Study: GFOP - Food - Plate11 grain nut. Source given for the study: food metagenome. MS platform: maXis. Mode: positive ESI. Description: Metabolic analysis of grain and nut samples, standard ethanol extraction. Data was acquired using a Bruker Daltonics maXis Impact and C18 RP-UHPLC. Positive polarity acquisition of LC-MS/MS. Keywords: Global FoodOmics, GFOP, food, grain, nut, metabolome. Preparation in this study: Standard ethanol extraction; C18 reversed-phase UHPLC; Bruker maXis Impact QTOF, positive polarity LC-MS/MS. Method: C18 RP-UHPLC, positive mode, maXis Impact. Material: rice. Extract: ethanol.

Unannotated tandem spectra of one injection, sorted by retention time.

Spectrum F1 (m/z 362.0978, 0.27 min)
85.0298=7|99.0459=3|119.0200=3|127.0398=15|140.0244=3|145.0482=10|146.0238=3|155.0269=8|158.9980=6|161.0331=6|163.0526=3|170.0365=3|170.9977=5|177.0079=6|182.0358=6|185.0439=25|189.0097=6|191.0383=13|200.0456=9|201.0081=9|203.0531=100|204.0578=5|209.0490=3|219.0188=9|237.0312=5|261.0280=14|279.0381=9

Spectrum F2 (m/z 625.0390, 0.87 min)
477.9892=4|540.0063=10|558.0172=4|622.0289=100|623.0316=18

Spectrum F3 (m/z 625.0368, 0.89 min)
477.9890=4|540.0068=10|558.0171=4|622.0286=100|623.0318=18

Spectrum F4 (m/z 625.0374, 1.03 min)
477.9889=4|540.0059=11|558.0161=4|622.0286=100|623.0314=18

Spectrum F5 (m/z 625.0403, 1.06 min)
477.9895=4|540.0067=10|558.0170=4|622.0292=100|623.0316=18

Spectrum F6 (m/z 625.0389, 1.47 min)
477.9893=4|540.0067=10|558.0176=4|622.0292=100|623.0321=18

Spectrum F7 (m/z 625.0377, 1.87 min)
477.9890=4|540.0062=11|558.0170=4|622.0289=100|623.0323=17

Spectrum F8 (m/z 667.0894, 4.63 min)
622.0293=100|623.0282=12

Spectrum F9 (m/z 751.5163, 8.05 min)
184.0731=6|577.5127=5|751.5187=100

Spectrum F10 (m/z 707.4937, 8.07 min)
133.0862=3|707.4916=100

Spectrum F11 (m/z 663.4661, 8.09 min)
622.0289=12|663.4650=100

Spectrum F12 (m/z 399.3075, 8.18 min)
331.2155=3|339.2234=16|357.2325=10|399.3083=100

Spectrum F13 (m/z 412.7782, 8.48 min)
86.0957=9|125.0005=10|163.0166=15|216.9722=6|321.2124=13|322.2154=5|339.2227=100|340.2214=24|357.2292=29|358.2333=6

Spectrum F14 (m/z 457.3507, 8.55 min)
339.2193=11|357.2305=4|457.3512=100

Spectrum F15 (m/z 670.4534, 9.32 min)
283.2648=5|575.5004=9|622.0404=5|670.4566=100

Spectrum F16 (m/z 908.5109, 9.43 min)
184.0717=5|286.9937=8|303.9839=7|305.9271=5|305.9812=100|306.9849=21|307.9796=6|504.3416=4|603.5352=3|808.5814=4|906.5070=4|908.5143=57

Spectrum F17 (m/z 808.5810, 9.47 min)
86.0969=4|146.9828=39|184.0734=100|603.5354=11|604.5452=4|625.5160=25|626.5198=10|749.5058=22|750.5113=12|808.5827=43

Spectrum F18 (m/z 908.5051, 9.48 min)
184.0707=3|286.9912=7|303.9884=3|305.9799=100|306.9844=13|307.9860=7|906.5217=3|908.5079=56

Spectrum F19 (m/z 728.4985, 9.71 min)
117.0931=4|184.0745=6|447.2841=4|728.4972=100

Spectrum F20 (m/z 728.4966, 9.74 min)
117.0931=3|337.1028=3|728.4961=100

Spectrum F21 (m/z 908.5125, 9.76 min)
104.1031=4|184.0753=5|283.9992=3|286.9916=6|303.9857=9|305.9803=100|306.9814=17|603.5298=3|906.4903=5|908.5082=59

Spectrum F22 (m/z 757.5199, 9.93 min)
184.0738=100|185.0758=3|757.5178=11

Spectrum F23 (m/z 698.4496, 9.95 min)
87.0453=5|155.0126=4|263.2380=5|337.2769=5|339.2900=7|575.5058=6|597.4882=4|598.4901=4|599.4994=9|601.5171=21|602.5215=10|603.5507=4|675.4486=9|675.9479=4|698.4489=100

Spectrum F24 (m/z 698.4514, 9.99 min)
475.2883=9|575.4969=5|577.5209=5|597.4745=5|598.5035=6|599.5037=14|601.5225=28|602.5168=17|675.4501=9|675.9474=7|676.4571=4|698.4479=100

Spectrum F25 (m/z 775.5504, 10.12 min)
95.0869=6|115.0731=4|117.0900=10|157.1036=6|175.1334=10|184.0728=51|186.1267=10|233.1778=12|263.2434=5|265.2499=6|308.2985=7|313.2000=6|331.1978=5|389.2503=10|447.2929=15|505.3342=12|506.3364=7|563.3689=7|564.3853=5|601.5203=6|602.5236=7|621.4116=7|631.5655=100|632.5671=69|633.5768=22|679.4670=5|680.4566=4

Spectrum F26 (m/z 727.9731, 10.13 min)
599.5110=4|704.4660=9|704.9108=4|704.9752=6|725.4756=4|727.9749=100

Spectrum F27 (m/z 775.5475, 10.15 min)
115.0747=5|117.0934=6|121.1020=5|157.1209=5|175.1331=7|184.0739=44|186.1244=9|233.1734=6|293.2823=4|339.2917=7|389.2542=10|447.2929=12|503.3210=5|505.3353=13|563.3706=10|604.5339=4|621.4160=9|631.5663=100|632.5707=60|633.5756=24|679.4517=7|737.5017=8

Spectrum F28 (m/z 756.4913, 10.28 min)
184.0742=100|185.0772=4|756.4902=27

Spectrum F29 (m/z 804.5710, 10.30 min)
86.0970=3|115.0724=3|117.0899=7|125.0006=4|146.9823=25|157.1054=5|164.9934=3|175.1306=4|184.0741=100|185.0780=7|186.1229=5|215.1436=4|389.2557=3|447.3000=6|505.3278=6|506.3390=6|563.3779=7|603.5333=9|621.4256=7|625.5094=16|626.5151=3|679.4583=4|737.5015=5|749.5120=18|750.5086=5|801.6844=3

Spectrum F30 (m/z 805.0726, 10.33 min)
81.0324=3|86.0967=5|99.0825=4|117.0922=13|146.9807=41|157.1213=6|175.1357=9|184.0737=100|185.0767=9|186.1245=4|233.1742=6|313.2029=5|331.2100=6|387.2351=3|389.2533=8|390.2541=5|447.2911=9|448.3012=3|505.3394=11|506.3346=6|561.3561=5|563.3838=11|603.5325=19|604.5463=4|621.4183=10|625.5179=26|626.5229=9|679.4631=6|680.4739=3|737.5046=6|749.5141=30|750.5132=11|795.5517=4|802.6854=4

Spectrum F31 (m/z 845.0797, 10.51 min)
117.0908=3|175.1360=2|184.0719=7|186.1266=2|263.2395=2|279.2327=4|371.2480=2|447.2905=3|505.3253=2|547.4764=7|548.4648=2|563.3764=3|563.4694=5|564.4706=3|605.5585=4|615.4963=9|621.4134=3|679.4516=2|843.5648=7|845.0807=100

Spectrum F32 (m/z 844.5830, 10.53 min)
99.0821=2|117.0939=2|157.1250=2|184.0715=5|279.2305=2|389.2465=3|447.2922=2|505.3426=2|547.4724=3|563.3760=2|563.4731=5|615.4940=6|616.4965=3|621.4038=1|679.4564=2|844.5789=100

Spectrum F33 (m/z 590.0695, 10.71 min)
310.3118=9|559.0223=6|587.5490=10|590.0640=100

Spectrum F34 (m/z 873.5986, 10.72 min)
117.0934=3|184.0727=4|447.2881=3|506.3566=2|573.4910=4|621.4073=4|737.4922=2|737.5308=2|873.5999=100

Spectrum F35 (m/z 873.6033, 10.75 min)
117.0885=2|175.1335=2|186.1240=2|233.1740=2|244.1673=2|447.2974=2|505.3387=5|621.4055=2|679.4642=2|680.4562=2|737.5012=2|873.6007=100

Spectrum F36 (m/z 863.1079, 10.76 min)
87.0452=36|117.0903=100|157.1010=36|157.1239=25|159.1391=26|175.1342=44|177.1207=32|186.1254=77|215.1467=47|233.1771=60|319.2244=33|331.2061=28|389.2501=82|445.2709=31|447.3022=77|448.2968=40|505.3293=57|506.3474=26|547.4730=45|563.3767=53|563.4809=25|615.4894=24|621.4176=34|622.4307=27|679.4613=54|737.4928=47|738.4942=33|795.5355=27|796.5450=32|853.5789=37

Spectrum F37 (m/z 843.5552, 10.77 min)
99.0789=2|184.0749=3|203.1279=2|279.2300=2|359.2071=2|417.2465=2|475.2900=4|533.3282=2|547.4716=7|548.4792=3|563.4630=2|564.4886=2|591.3709=2|615.4950=7|616.5009=4|649.4210=3|650.4119=2|708.4553=2|765.4930=3|823.5385=2|841.0790=2|843.5564=100

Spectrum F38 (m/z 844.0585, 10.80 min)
123.1182=2|177.1185=3|203.1305=6|263.2398=3|279.2299=4|417.2507=4|475.2807=4|533.3342=5|547.4686=9|563.4684=5|615.4980=12|616.4985=5|765.4995=3|820.5583=4|821.0581=4|821.5511=3|841.5858=2|844.0549=100

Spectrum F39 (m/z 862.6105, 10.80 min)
117.0917=55|157.1211=38|175.1332=45|186.1243=100|319.2257=69|331.2101=28|447.2942=46|505.3347=52|547.4669=37|563.3779=43|563.4761=47|615.4991=45|621.4297=40|622.4208=30|637.4858=33|679.4565=69|737.5016=28|795.5344=42

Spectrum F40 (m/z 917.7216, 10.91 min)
321.2394=9|337.2816=3|597.4820=4|598.4881=3|615.5125=3|617.5182=3|619.5338=4|639.4950=5|913.7493=7|914.7283=5|917.7210=100
